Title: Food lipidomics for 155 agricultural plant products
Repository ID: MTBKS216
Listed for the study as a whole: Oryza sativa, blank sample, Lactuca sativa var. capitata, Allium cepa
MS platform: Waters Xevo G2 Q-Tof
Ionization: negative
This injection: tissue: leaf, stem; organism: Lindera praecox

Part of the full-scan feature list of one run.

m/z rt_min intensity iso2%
507.401 3.32 1.0e3 -
553.433 3.33 1.1e3 -
765.471 3.33 1.5e3 -
283.264 3.34 1.7e3 -
473.367 3.35 8.5e2 -
555.440 3.35 2.6e3 -
1143.622 3.35 8.7e2 -
463.379 3.35 1.8e3 -
824.547 3.36 1.3e3 -
839.494 3.38 4.1e4 24
967.555 3.38 1.8e3 22
621.434 3.40 4.5e4 10
549.354 3.40 8.2e3 -
802.479 3.40 1.1e3 -
635.451 3.40 9.9e2 -
611.405 3.42 5.0e3 -
855.494 3.42 3.3e3 -
557.453 3.44 2.5e3 -
487.321 3.44 1.2e3 -
429.336 3.45 2.2e3 -
813.475 3.45 1.7e3 -
865.507 3.46 7.7e3 28
738.499 3.47 2.2e3 11
477.390 3.49 3.3e3 -
478.396 3.50 3.0e3 -
815.493 3.53 2.3e5 21
981.572 3.53 2.0e5 20
935.568 3.53 2.1e4 -
995.590 3.53 6.4e3 19
998.565 3.53 4.1e3 -
1095.549 3.53 1.4e3 -
841.508 3.56 2.6e4 -
831.497 3.56 2.2e4 -
741.466 3.56 1.5e4 -
743.485 3.63 4.8e4 -
822.524 3.63 2.1e4 -
734.475 3.63 8.0e3 -
957.573 3.63 6.5e3 -
475.379 3.63 6.1e3 -
1488.981 3.63 4.3e3 -
